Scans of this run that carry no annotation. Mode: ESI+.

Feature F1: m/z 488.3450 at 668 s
161.137 = 13 / 217.045 = 14 / 279.105 = 18 / 355.190 = 19 / 364.186 = 14 / 365.188 = 23 / 390.445 = 32 / 402.247 = 13 / 406.186 = 17 / 444.212 = 100

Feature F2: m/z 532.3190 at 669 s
150.065 = 59 / 385.296 = 51 / 420.258 = 51 / 465.267 = 61 / 487.302 = 61 / 492.247 = 62 / 496.325 = 100 / 496.838 = 66 / 498.357 = 51 / 503.326 = 63

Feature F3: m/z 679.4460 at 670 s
95.097 = 100 / 157.099 = 49 / 167.135 = 47 / 289.171 = 82 / 295.223 = 71 / 488.363 = 49 / 497.325 = 64 / 556.905 = 53 / 571.253 = 84 / 634.047 = 49

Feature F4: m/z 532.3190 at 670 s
107.970 = 22 / 233.964 = 26 / 281.116 = 30 / 321.108 = 47 / 365.207 = 47 / 451.407 = 34 / 492.242 = 100 / 492.335 = 34 / 496.324 = 79 / 496.346 = 99

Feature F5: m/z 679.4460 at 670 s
167.109 = 6 / 277.225 = 9 / 281.845 = 7 / 343.224 = 9 / 350.922 = 6 / 510.440 = 10 / 599.219 = 7 / 620.347 = 6 / 661.259 = 7 / 679.455 = 100

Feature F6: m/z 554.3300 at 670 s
113.062 = 33 / 123.947 = 31 / 137.026 = 44 / 229.108 = 44 / 415.183 = 59 / 487.386 = 71 / 491.350 = 60 / 514.220 = 73 / 519.673 = 71 / 554.323 = 100

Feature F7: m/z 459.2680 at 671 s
80.953 = 53 / 121.103 = 55 / 191.016 = 69 / 221.134 = 53 / 277.169 = 100 / 297.198 = 63 / 313.048 = 53 / 317.212 = 49 / 377.182 = 49 / 423.274 = 71

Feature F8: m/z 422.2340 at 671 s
85.108 = 16 / 221.166 = 13 / 242.288 = 14 / 242.300 = 15 / 304.264 = 9 / 324.291 = 100 / 325.301 = 21 / 381.226 = 12 / 381.258 = 17 / 383.194 = 10

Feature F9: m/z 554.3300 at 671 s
140.033 = 27 / 149.061 = 29 / 173.105 = 36 / 241.035 = 24 / 340.205 = 69 / 385.175 = 41 / 385.184 = 98 / 442.154 = 28 / 478.222 = 100 / 514.291 = 42

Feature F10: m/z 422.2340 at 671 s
100.040 = 9 / 135.119 = 7 / 145.106 = 7 / 242.084 = 11 / 242.274 = 6 / 242.285 = 17 / 324.289 = 100 / 325.298 = 25 / 381.217 = 10 / 382.239 = 9

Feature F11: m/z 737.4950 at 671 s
81.032 = 18 / 289.354 = 6 / 299.177 = 6 / 353.356 = 11 / 371.203 = 7 / 629.477 = 7 / 679.960 = 7 / 712.405 = 6 / 714.371 = 8 / 737.503 = 100

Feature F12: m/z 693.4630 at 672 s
264.857 = 5 / 299.191 = 5 / 428.352 = 6 / 448.267 = 7 / 532.222 = 5 / 566.061 = 5 / 609.820 = 6 / 612.299 = 6 / 670.980 = 7 / 693.468 = 100

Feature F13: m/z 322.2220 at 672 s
109.101 = 40 / 123.122 = 75 / 135.086 = 43 / 158.109 = 59 / 163.159 = 71 / 199.853 = 40 / 277.151 = 100 / 282.283 = 39 / 304.206 = 57 / 305.207 = 39

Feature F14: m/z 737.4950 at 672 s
159.103 = 10 / 186.128 = 7 / 503.112 = 4 / 524.881 = 4 / 610.247 = 5 / 620.300 = 4 / 645.316 = 5 / 697.104 = 6 / 732.065 = 4 / 737.501 = 100

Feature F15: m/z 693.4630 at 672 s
257.136 = 6 / 345.087 = 7 / 460.899 = 7 / 532.178 = 6 / 593.907 = 7 / 596.001 = 7 / 617.038 = 9 / 676.591 = 7 / 677.487 = 15 / 693.460 = 100

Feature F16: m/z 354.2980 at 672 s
109.099 = 86 / 131.088 = 56 / 149.139 = 100 / 165.135 = 73 / 179.043 = 93 / 185.158 = 86 / 250.982 = 80 / 254.875 = 73 / 312.289 = 80 / 313.252 = 75

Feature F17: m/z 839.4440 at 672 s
159.073 = 2 / 208.066 = 3 / 307.078 = 2 / 479.355 = 2 / 585.306 = 2 / 772.545 = 2 / 793.215 = 2 / 800.036 = 2 / 831.278 = 2 / 839.444 = 100

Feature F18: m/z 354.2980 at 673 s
105.075 = 39 / 151.072 = 53 / 157.105 = 43 / 207.214 = 45 / 221.165 = 50 / 239.106 = 41 / 254.867 = 100 / 297.158 = 42 / 313.255 = 45 / 314.247 = 39

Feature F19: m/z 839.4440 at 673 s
379.268 = 2 / 631.172 = 2 / 723.396 = 2 / 732.317 = 2 / 756.232 = 2 / 759.308 = 3 / 768.382 = 2 / 793.969 = 2 / 819.952 = 3 / 839.440 = 100

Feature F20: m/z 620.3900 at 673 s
107.974 = 45 / 185.080 = 24 / 297.124 = 22 / 319.236 = 29 / 335.191 = 22 / 428.734 = 24 / 543.262 = 19 / 589.391 = 19 / 590.357 = 21 / 620.391 = 100

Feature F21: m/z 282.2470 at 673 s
69.067 = 40 / 79.053 = 52 / 81.071 = 64 / 83.087 = 53 / 93.072 = 47 / 95.087 = 100 / 97.101 = 81 / 108.090 = 41 / 109.102 = 77 / 121.100 = 68

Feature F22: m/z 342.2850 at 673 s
119.076 = 60 / 121.027 = 49 / 133.102 = 100 / 172.010 = 42 / 181.026 = 46 / 228.190 = 51 / 249.064 = 68 / 296.139 = 72 / 299.158 = 54 / 324.238 = 44

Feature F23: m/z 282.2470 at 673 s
83.087 = 44 / 93.071 = 94 / 95.086 = 87 / 97.103 = 52 / 107.086 = 100 / 109.102 = 81 / 134.099 = 40 / 135.115 = 45 / 135.124 = 39 / 149.134 = 46

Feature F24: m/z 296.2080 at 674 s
91.059 = 58 / 130.130 = 47 / 171.108 = 46 / 185.131 = 52 / 214.216 = 59 / 225.148 = 48 / 240.180 = 43 / 256.261 = 53 / 261.244 = 43 / 296.209 = 100

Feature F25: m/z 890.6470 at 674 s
101.062 = 100 / 159.103 = 9 / 217.144 = 53 / 334.249 = 30 / 349.267 = 10 / 507.356 = 7 / 693.444 = 21 / 704.418 = 7 / 806.382 = 16 / 890.647 = 52

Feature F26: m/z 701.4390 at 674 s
201.137 = 48 / 261.144 = 37 / 298.053 = 100 / 553.371 = 46 / 575.144 = 42 / 596.865 = 67 / 661.319 = 63 / 665.359 = 46 / 681.390 = 56 / 682.206 = 44

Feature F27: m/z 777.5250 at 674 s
261.159 = 85 / 440.280 = 92 / 440.767 = 62 / 488.225 = 72 / 489.375 = 69 / 555.243 = 74 / 571.027 = 62 / 649.831 = 72 / 744.944 = 100 / 769.507 = 79

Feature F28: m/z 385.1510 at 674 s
81.074 = 50 / 113.001 = 100 / 122.106 = 69 / 178.083 = 76 / 228.232 = 70 / 251.177 = 52 / 267.163 = 56 / 283.024 = 69 / 345.246 = 78 / 368.275 = 67

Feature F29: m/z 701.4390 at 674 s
142.138 = 100 / 270.259 = 41 / 284.996 = 53 / 422.118 = 37 / 481.544 = 35 / 534.360 = 41 / 618.283 = 37 / 633.413 = 51 / 661.417 = 59 / 675.055 = 66

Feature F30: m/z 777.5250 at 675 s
133.089 = 2 / 340.314 = 4 / 514.235 = 3 / 554.381 = 3 / 584.809 = 6 / 693.152 = 4 / 717.497 = 4 / 735.474 = 3 / 760.478 = 2 / 777.532 = 100

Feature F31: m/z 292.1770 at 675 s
67.060 = 46 / 221.120 = 100 / 234.127 = 28 / 235.132 = 30 / 235.150 = 42 / 236.142 = 29 / 249.153 = 34 / 262.154 = 30 / 263.125 = 27 / 292.174 = 30

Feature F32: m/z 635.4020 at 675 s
204.109 = 5 / 232.104 = 4 / 239.857 = 4 / 282.850 = 4 / 339.022 = 5 / 375.929 = 9 / 462.012 = 5 / 553.085 = 4 / 608.375 = 4 / 635.410 = 100

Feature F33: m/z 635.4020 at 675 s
117.091 = 31 / 221.170 = 46 / 237.130 = 57 / 252.144 = 100 / 307.159 = 42 / 355.282 = 37 / 536.896 = 32 / 583.537 = 37 / 591.171 = 62 / 626.689 = 37

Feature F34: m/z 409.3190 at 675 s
95.089 = 26 / 251.179 = 15 / 305.217 = 21 / 327.072 = 15 / 342.975 = 19 / 365.200 = 19 / 369.133 = 15 / 369.206 = 16 / 369.227 = 100 / 369.257 = 22

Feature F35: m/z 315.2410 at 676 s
69.074 = 60 / 71.090 = 56 / 95.090 = 49 / 119.089 = 51 / 159.111 = 43 / 193.108 = 90 / 230.108 = 79 / 243.154 = 100 / 246.142 = 70 / 298.207 = 62

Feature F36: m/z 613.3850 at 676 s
89.062 = 9 / 102.078 = 8 / 112.111 = 8 / 157.091 = 8 / 175.982 = 11 / 318.259 = 16 / 385.182 = 20 / 437.291 = 15 / 467.222 = 16 / 613.386 = 100

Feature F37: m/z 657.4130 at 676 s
83.090 = 43 / 164.106 = 38 / 177.107 = 42 / 287.090 = 32 / 361.246 = 38 / 367.360 = 35 / 539.263 = 38 / 555.327 = 33 / 557.804 = 100 / 646.396 = 32

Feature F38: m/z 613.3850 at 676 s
89.058 = 58 / 103.072 = 47 / 235.121 = 46 / 313.095 = 44 / 385.165 = 100 / 415.256 = 44 / 416.177 = 53 / 530.177 = 56 / 536.304 = 44 / 595.349 = 49

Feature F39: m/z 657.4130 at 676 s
88.978 = 37 / 133.071 = 41 / 133.094 = 100 / 357.121 = 56 / 385.105 = 62 / 443.239 = 41 / 507.301 = 62 / 575.240 = 54 / 614.513 = 40 / 642.372 = 41

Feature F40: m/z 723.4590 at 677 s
251.154 = 11 / 333.202 = 13 / 337.153 = 12 / 377.318 = 13 / 602.651 = 18 / 614.680 = 12 / 635.319 = 19 / 642.985 = 27 / 683.280 = 14 / 723.452 = 100

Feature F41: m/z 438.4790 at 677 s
93.071 = 81 / 133.094 = 83 / 134.090 = 78 / 196.091 = 85 / 214.244 = 63 / 346.188 = 66 / 352.965 = 81 / 353.249 = 88 / 399.196 = 93 / 399.241 = 100

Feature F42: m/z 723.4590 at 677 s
89.062 = 3 / 133.085 = 5 / 293.205 = 3 / 327.221 = 3 / 443.401 = 5 / 515.054 = 4 / 624.013 = 4 / 669.373 = 7 / 671.083 = 3 / 723.467 = 100

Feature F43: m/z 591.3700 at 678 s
271.110 = 54 / 279.085 = 46 / 292.289 = 72 / 387.127 = 61 / 406.822 = 57 / 551.345 = 93 / 551.878 = 61 / 553.343 = 74 / 562.228 = 100 / 563.884 = 72

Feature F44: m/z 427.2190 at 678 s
95.084 = 9 / 127.109 = 7 / 189.010 = 8 / 189.019 = 12 / 301.146 = 100 / 302.145 = 13 / 302.154 = 11 / 386.187 = 9 / 387.171 = 7 / 387.292 = 8

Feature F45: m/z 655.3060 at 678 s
293.150 = 9 / 369.196 = 20 / 409.198 = 8 / 543.186 = 43 / 543.206 = 18 / 543.228 = 11 / 599.248 = 100 / 600.262 = 19 / 638.401 = 12 / 655.308 = 29

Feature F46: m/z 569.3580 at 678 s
133.085 = 100 / 149.066 = 84 / 177.123 = 95 / 184.886 = 48 / 233.181 = 45 / 357.244 = 76 / 371.226 = 45 / 513.372 = 44 / 529.254 = 82 / 548.157 = 45

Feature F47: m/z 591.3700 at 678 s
175.140 = 47 / 253.160 = 45 / 257.050 = 69 / 310.163 = 63 / 356.105 = 100 / 400.973 = 42 / 465.216 = 45 / 478.198 = 65 / 504.339 = 40 / 551.727 = 58

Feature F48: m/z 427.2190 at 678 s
167.113 = 7 / 171.007 = 9 / 189.018 = 77 / 206.054 = 6 / 301.142 = 100 / 315.158 = 14 / 386.189 = 21 / 387.184 = 18 / 387.198 = 6 / 387.239 = 14

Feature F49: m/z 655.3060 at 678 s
117.093 = 41 / 253.182 = 20 / 283.180 = 28 / 479.227 = 22 / 543.174 = 22 / 543.195 = 81 / 544.203 = 27 / 599.250 = 100 / 599.270 = 75 / 600.242 = 28

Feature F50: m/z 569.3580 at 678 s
133.083 = 100 / 159.102 = 31 / 177.117 = 43 / 205.147 = 33 / 235.137 = 33 / 289.115 = 45 / 298.262 = 40 / 441.820 = 43 / 506.261 = 48 / 539.659 = 41

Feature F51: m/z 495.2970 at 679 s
238.104 = 35 / 242.252 = 41 / 277.045 = 34 / 321.074 = 34 / 330.225 = 61 / 387.164 = 36 / 416.246 = 35 / 445.270 = 56 / 445.289 = 100 / 446.287 = 64

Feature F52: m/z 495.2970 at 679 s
80.948 = 39 / 205.914 = 43 / 208.229 = 75 / 283.174 = 48 / 352.906 = 44 / 353.136 = 67 / 385.018 = 43 / 408.168 = 46 / 445.275 = 100 / 445.777 = 43

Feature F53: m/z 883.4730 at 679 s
585.549 = 3 / 687.923 = 4 / 709.641 = 5 / 792.761 = 4 / 802.910 = 4 / 803.608 = 4 / 846.700 = 5 / 849.990 = 4 / 875.561 = 4 / 883.468 = 100

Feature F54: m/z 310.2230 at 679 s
82.871 = 16 / 91.057 = 18 / 145.110 = 17 / 149.066 = 20 / 158.153 = 26 / 213.072 = 15 / 225.110 = 17 / 270.283 = 100 / 270.294 = 51 / 310.225 = 27

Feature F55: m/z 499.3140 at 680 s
150.911 = 49 / 155.059 = 89 / 175.133 = 51 / 230.095 = 100 / 377.074 = 49 / 385.322 = 69 / 418.704 = 60 / 458.300 = 73 / 459.234 = 47 / 482.355 = 47

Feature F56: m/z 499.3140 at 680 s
257.276 = 39 / 335.257 = 54 / 336.889 = 53 / 373.173 = 42 / 376.826 = 80 / 377.202 = 61 / 385.196 = 56 / 405.194 = 41 / 438.357 = 100 / 440.260 = 59

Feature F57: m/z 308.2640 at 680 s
93.073 = 71 / 95.089 = 77 / 109.103 = 100 / 109.111 = 85 / 119.086 = 74 / 121.105 = 52 / 123.117 = 55 / 125.102 = 61 / 226.222 = 64 / 251.157 = 64

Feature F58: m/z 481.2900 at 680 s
145.107 = 13 / 157.065 = 31 / 244.131 = 14 / 277.323 = 18 / 283.173 = 21 / 320.161 = 13 / 352.210 = 26 / 381.792 = 14 / 397.338 = 13 / 441.296 = 100

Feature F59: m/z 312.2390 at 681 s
77.007 = 45 / 95.089 = 76 / 109.105 = 100 / 147.087 = 78 / 160.987 = 42 / 165.094 = 39 / 182.106 = 62 / 199.133 = 62 / 228.114 = 41 / 272.294 = 65

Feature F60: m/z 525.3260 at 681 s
89.059 = 39 / 177.108 = 35 / 227.202 = 36 / 229.087 = 46 / 256.266 = 100 / 266.151 = 61 / 327.214 = 47 / 385.191 = 49 / 403.763 = 25 / 485.299 = 39

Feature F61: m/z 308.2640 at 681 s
69.069 = 47 / 81.070 = 70 / 95.086 = 100 / 107.085 = 60 / 109.097 = 46 / 114.092 = 47 / 123.116 = 52 / 141.135 = 51 / 268.272 = 57 / 278.197 = 56

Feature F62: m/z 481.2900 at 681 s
89.058 = 45 / 133.096 = 38 / 156.054 = 43 / 239.153 = 53 / 318.172 = 38 / 399.217 = 59 / 399.283 = 35 / 433.197 = 41 / 441.290 = 45 / 441.313 = 100

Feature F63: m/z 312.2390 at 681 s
103.054 = 21 / 109.101 = 28 / 119.053 = 18 / 123.114 = 27 / 168.047 = 20 / 175.093 = 31 / 212.147 = 41 / 224.155 = 26 / 239.089 = 22 / 294.223 = 100

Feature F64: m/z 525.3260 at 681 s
89.062 = 37 / 133.086 = 74 / 133.096 = 74 / 175.097 = 100 / 192.103 = 30 / 321.001 = 40 / 338.324 = 28 / 376.326 = 31 / 390.272 = 99 / 402.804 = 30

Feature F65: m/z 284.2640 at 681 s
60.043 = 15 / 153.073 = 15 / 165.072 = 26 / 171.107 = 33 / 172.165 = 68 / 172.173 = 89 / 172.181 = 29 / 228.232 = 100 / 228.242 = 33 / 256.118 = 16

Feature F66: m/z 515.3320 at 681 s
121.103 = 51 / 142.081 = 72 / 213.108 = 36 / 263.051 = 31 / 319.144 = 40 / 346.125 = 48 / 438.291 = 79 / 439.293 = 35 / 448.258 = 100 / 473.324 = 63

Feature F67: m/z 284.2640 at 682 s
60.049 = 10 / 71.090 = 5 / 147.078 = 8 / 171.110 = 5 / 172.172 = 100 / 184.112 = 5 / 228.236 = 16 / 229.252 = 6 / 241.088 = 6 / 269.128 = 6

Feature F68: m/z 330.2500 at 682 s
79.059 = 39 / 95.086 = 64 / 107.058 = 39 / 124.128 = 77 / 162.135 = 84 / 211.138 = 69 / 245.184 = 84 / 289.157 = 77 / 314.219 = 100 / 316.957 = 38

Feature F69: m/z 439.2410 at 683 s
225.073 = 30 / 235.149 = 18 / 253.069 = 20 / 281.129 = 18 / 327.139 = 100 / 328.148 = 26 / 352.995 = 16 / 398.257 = 27 / 399.192 = 29 / 421.296 = 33

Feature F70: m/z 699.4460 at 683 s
113.103 = 15 / 116.113 = 24 / 177.118 = 20 / 210.120 = 19 / 304.988 = 14 / 337.130 = 19 / 378.300 = 12 / 421.253 = 13 / 596.934 = 13 / 699.447 = 100

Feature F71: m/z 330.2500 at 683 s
95.089 = 93 / 107.066 = 58 / 107.095 = 51 / 115.966 = 51 / 143.050 = 60 / 184.897 = 56 / 246.131 = 53 / 257.233 = 100 / 285.162 = 69 / 300.155 = 53

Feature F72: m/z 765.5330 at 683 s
247.135 = 6 / 339.198 = 4 / 465.929 = 4 / 528.891 = 3 / 571.262 = 3 / 577.809 = 4 / 683.955 = 5 / 731.483 = 4 / 748.342 = 3 / 765.537 = 100

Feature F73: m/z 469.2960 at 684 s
207.078 = 56 / 213.089 = 38 / 242.119 = 49 / 242.877 = 100 / 249.174 = 38 / 270.201 = 46 / 349.694 = 38 / 388.198 = 47 / 417.245 = 58 / 452.247 = 46

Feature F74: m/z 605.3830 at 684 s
137.086 = 24 / 172.117 = 25 / 182.115 = 87 / 280.164 = 22 / 303.042 = 22 / 304.204 = 28 / 382.972 = 53 / 419.207 = 22 / 437.226 = 100 / 561.538 = 27

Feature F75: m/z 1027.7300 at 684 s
82.066 = 1 / 440.265 = 1 / 688.349 = 3 / 694.199 = 4 / 838.096 = 1 / 943.281 = 1 / 960.603 = 1 / 1009.597 = 1 / 1009.886 = 2 / 1027.718 = 100

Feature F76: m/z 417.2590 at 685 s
111.011 = 18 / 129.019 = 100 / 130.022 = 10 / 138.996 = 7 / 139.007 = 43 / 185.077 = 9 / 185.087 = 34 / 376.329 = 8 / 377.180 = 6 / 377.249 = 7

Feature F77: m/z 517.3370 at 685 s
101.121 = 78 / 160.054 = 78 / 187.151 = 65 / 249.093 = 89 / 274.166 = 100 / 393.958 = 70 / 394.051 = 100 / 395.119 = 78 / 405.364 = 76 / 477.337 = 68

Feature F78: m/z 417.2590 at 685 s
111.004 = 12 / 111.008 = 29 / 129.016 = 56 / 129.023 = 100 / 139.004 = 21 / 157.016 = 15 / 185.081 = 30 / 279.160 = 8 / 313.283 = 8 / 377.209 = 8

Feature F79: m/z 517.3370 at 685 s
288.177 = 6 / 298.977 = 7 / 299.282 = 7 / 305.693 = 8 / 378.185 = 7 / 380.305 = 8 / 396.859 = 7 / 402.131 = 6 / 422.227 = 10 / 517.344 = 100

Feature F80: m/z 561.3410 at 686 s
145.058 = 24 / 152.113 = 35 / 210.201 = 31 / 257.163 = 42 / 313.222 = 19 / 507.340 = 30 / 513.369 = 38 / 525.353 = 100 / 526.497 = 37 / 557.860 = 32

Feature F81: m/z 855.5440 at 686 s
96.921 = 2 / 329.862 = 2 / 439.271 = 100 / 440.274 = 17 / 492.235 = 3 / 701.290 = 3 / 732.878 = 3 / 800.519 = 2 / 839.801 = 3 / 855.541 = 6

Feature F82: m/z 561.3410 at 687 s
228.160 = 100 / 268.001 = 76 / 324.201 = 65 / 339.075 = 62 / 393.142 = 65 / 463.402 = 68 / 503.836 = 73 / 525.352 = 78 / 529.203 = 70 / 543.332 = 68

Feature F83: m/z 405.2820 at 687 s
169.013 = 7 / 172.145 = 25 / 250.177 = 100 / 250.191 = 15 / 251.190 = 11 / 263.177 = 17 / 263.191 = 10 / 265.147 = 8 / 322.980 = 10 / 359.370 = 20

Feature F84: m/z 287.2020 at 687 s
109.110 = 49 / 135.119 = 32 / 177.159 = 38 / 189.160 = 30 / 203.182 = 48 / 244.122 = 82 / 259.107 = 46 / 259.242 = 44 / 272.121 = 81 / 273.148 = 100

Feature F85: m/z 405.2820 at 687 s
118.077 = 18 / 171.145 = 33 / 172.142 = 29 / 250.172 = 61 / 250.190 = 100 / 251.176 = 25 / 263.173 = 55 / 263.185 = 19 / 365.203 = 36 / 405.288 = 37

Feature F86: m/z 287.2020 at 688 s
91.054 = 27 / 109.101 = 46 / 133.104 = 49 / 165.134 = 39 / 177.176 = 100 / 189.162 = 34 / 189.172 = 83 / 259.253 = 47 / 272.117 = 28 / 273.152 = 72

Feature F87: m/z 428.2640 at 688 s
145.086 = 46 / 159.041 = 50 / 248.137 = 58 / 310.878 = 46 / 317.134 = 92 / 330.146 = 54 / 377.447 = 62 / 389.249 = 100 / 408.154 = 81 / 411.309 = 62

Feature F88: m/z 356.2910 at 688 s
69.070 = 55 / 109.105 = 52 / 121.071 = 33 / 123.119 = 41 / 153.169 = 35 / 194.114 = 100 / 199.115 = 51 / 203.038 = 37 / 325.188 = 63 / 356.296 = 50

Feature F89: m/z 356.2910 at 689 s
123.125 = 34 / 183.072 = 29 / 200.144 = 23 / 209.131 = 27 / 254.871 = 33 / 282.242 = 24 / 311.281 = 25 / 315.164 = 27 / 316.274 = 54 / 356.293 = 100

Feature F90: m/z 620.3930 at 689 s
115.074 = 47 / 236.232 = 25 / 243.057 = 35 / 276.155 = 37 / 304.168 = 36 / 358.209 = 24 / 459.074 = 30 / 483.691 = 100 / 560.370 = 25 / 592.350 = 24

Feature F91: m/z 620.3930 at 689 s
305.978 = 100 / 344.065 = 53 / 349.172 = 53 / 396.917 = 64 / 421.379 = 60 / 566.482 = 60 / 580.308 = 56 / 586.816 = 69 / 597.381 = 87 / 601.292 = 56

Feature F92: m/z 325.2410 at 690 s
107.053 = 52 / 107.090 = 27 / 174.869 = 27 / 215.890 = 43 / 255.183 = 27 / 284.299 = 100 / 285.093 = 26 / 285.108 = 27 / 285.303 = 29 / 308.244 = 25

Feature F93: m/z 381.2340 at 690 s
95.086 = 47 / 177.030 = 78 / 179.836 = 100 / 208.954 = 51 / 217.198 = 55 / 227.164 = 67 / 264.089 = 51 / 307.169 = 55 / 309.138 = 51 / 364.305 = 76

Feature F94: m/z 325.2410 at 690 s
109.102 = 39 / 123.116 = 23 / 163.151 = 30 / 177.172 = 23 / 205.202 = 20 / 244.176 = 19 / 268.204 = 24 / 284.295 = 100 / 285.103 = 37 / 285.298 = 19

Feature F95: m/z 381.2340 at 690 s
147.114 = 45 / 155.028 = 39 / 159.118 = 52 / 177.071 = 44 / 195.102 = 42 / 218.124 = 39 / 281.132 = 37 / 308.159 = 71 / 323.255 = 48 / 340.262 = 100

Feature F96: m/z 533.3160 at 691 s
224.938 = 38 / 273.264 = 100 / 324.949 = 36 / 333.188 = 53 / 411.811 = 53 / 451.201 = 95 / 466.051 = 44 / 489.159 = 36 / 493.248 = 64 / 516.462 = 39

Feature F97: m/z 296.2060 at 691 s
69.075 = 70 / 91.050 = 56 / 97.032 = 54 / 133.103 = 83 / 184.176 = 50 / 187.028 = 61 / 190.104 = 48 / 199.041 = 100 / 200.141 = 93 / 241.091 = 54

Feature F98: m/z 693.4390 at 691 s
141.071 = 58 / 190.916 = 67 / 341.270 = 81 / 416.255 = 56 / 416.284 = 69 / 430.690 = 64 / 459.349 = 58 / 563.801 = 67 / 634.462 = 100 / 681.152 = 83

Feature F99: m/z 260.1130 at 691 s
134.109 = 8 / 145.103 = 4 / 190.165 = 5 / 230.092 = 5 / 244.114 = 14 / 245.122 = 100 / 245.137 = 15 / 246.120 = 21 / 246.132 = 5 / 258.128 = 4

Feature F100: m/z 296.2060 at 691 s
71.090 = 59 / 97.066 = 57 / 133.072 = 49 / 209.090 = 67 / 238.160 = 67 / 239.172 = 54 / 239.178 = 100 / 256.261 = 82 / 266.086 = 66 / 280.294 = 47

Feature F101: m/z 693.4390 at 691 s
239.149 = 35 / 329.228 = 37 / 377.225 = 37 / 387.800 = 100 / 409.365 = 34 / 416.356 = 35 / 525.363 = 69 / 611.288 = 35 / 623.973 = 72 / 664.427 = 44

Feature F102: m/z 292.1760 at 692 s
208.116 = 49 / 209.116 = 34 / 221.126 = 70 / 222.129 = 50 / 235.139 = 100 / 249.149 = 74 / 249.164 = 48 / 250.977 = 49 / 263.167 = 65 / 292.173 = 84

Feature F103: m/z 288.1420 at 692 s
177.100 = 22 / 190.099 = 51 / 195.083 = 17 / 232.085 = 21 / 233.197 = 26 / 259.119 = 36 / 259.134 = 100 / 259.147 = 67 / 273.146 = 26 / 288.139 = 77

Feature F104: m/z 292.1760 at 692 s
71.089 = 29 / 95.092 = 26 / 208.112 = 49 / 221.118 = 100 / 222.137 = 26 / 235.138 = 83 / 236.135 = 30 / 236.158 = 29 / 249.153 = 30 / 250.164 = 32

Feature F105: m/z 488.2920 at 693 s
261.068 = 50 / 275.190 = 100 / 289.145 = 42 / 301.149 = 45 / 375.170 = 45 / 429.146 = 45 / 429.373 = 42 / 433.355 = 43 / 447.315 = 63 / 474.169 = 45

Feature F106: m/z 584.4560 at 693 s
85.101 = 61 / 133.086 = 100 / 177.109 = 50 / 184.940 = 36 / 197.233 = 44 / 226.959 = 46 / 285.279 = 29 / 286.292 = 40 / 385.192 = 27 / 543.247 = 29

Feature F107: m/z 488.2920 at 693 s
109.105 = 81 / 161.101 = 65 / 164.930 = 65 / 165.128 = 65 / 279.099 = 100 / 331.188 = 70 / 371.151 = 97 / 394.314 = 70 / 429.280 = 81 / 468.434 = 84

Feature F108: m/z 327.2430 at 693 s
67.054 = 42 / 105.043 = 45 / 175.072 = 49 / 179.184 = 100 / 219.114 = 46 / 232.118 = 56 / 270.229 = 66 / 286.307 = 89 / 299.112 = 44 / 299.169 = 65

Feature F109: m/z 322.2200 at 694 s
131.052 = 46 / 173.135 = 59 / 177.077 = 43 / 185.026 = 44 / 207.106 = 54 / 212.114 = 41 / 222.134 = 43 / 235.136 = 43 / 238.161 = 67 / 304.207 = 100

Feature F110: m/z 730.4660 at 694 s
69.070 = 22 / 129.097 = 37 / 249.116 = 23 / 309.191 = 28 / 325.791 = 27 / 476.512 = 36 / 585.326 = 100 / 690.498 = 26 / 694.567 = 84 / 695.480 = 26

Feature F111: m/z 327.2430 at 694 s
55.055 = 44 / 57.071 = 44 / 81.070 = 72 / 91.054 = 57 / 97.101 = 92 / 109.101 = 100 / 109.108 = 69 / 131.095 = 65 / 156.134 = 42 / 175.112 = 68

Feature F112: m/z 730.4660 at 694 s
127.081 = 5 / 133.082 = 5 / 147.005 = 5 / 171.122 = 6 / 501.303 = 6 / 568.862 = 7 / 648.944 = 6 / 713.313 = 6 / 717.370 = 6 / 730.474 = 100

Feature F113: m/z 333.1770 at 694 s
119.089 = 100 / 156.992 = 41 / 173.061 = 37 / 188.079 = 92 / 191.145 = 39 / 195.144 = 38 / 211.112 = 39 / 236.053 = 46 / 250.171 = 46 / 319.235 = 39

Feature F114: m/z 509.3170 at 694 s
97.105 = 27 / 105.037 = 19 / 133.086 = 17 / 197.073 = 17 / 197.085 = 40 / 263.157 = 11 / 313.276 = 15 / 362.127 = 12 / 457.213 = 11 / 509.322 = 100

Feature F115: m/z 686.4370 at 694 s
251.182 = 82 / 310.147 = 91 / 323.202 = 76 / 392.886 = 76 / 415.013 = 82 / 429.182 = 100 / 499.067 = 70 / 504.329 = 97 / 603.527 = 76 / 623.812 = 97

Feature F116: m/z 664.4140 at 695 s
177.166 = 68 / 319.111 = 73 / 327.286 = 75 / 347.246 = 82 / 359.196 = 91 / 407.288 = 84 / 507.143 = 100 / 581.191 = 59 / 591.405 = 84 / 624.358 = 75

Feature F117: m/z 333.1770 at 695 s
98.100 = 70 / 116.993 = 100 / 161.127 = 77 / 162.133 = 70 / 207.793 = 95 / 210.135 = 62 / 227.169 = 55 / 280.996 = 55 / 292.225 = 85 / 305.213 = 75

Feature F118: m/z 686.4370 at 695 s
172.084 = 29 / 398.023 = 20 / 433.358 = 18 / 436.154 = 24 / 443.223 = 18 / 495.385 = 27 / 529.881 = 100 / 599.120 = 35 / 620.413 = 22 / 658.406 = 21

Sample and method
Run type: blank
Project: CoverCrop RootExudates LCMS/MS DDA
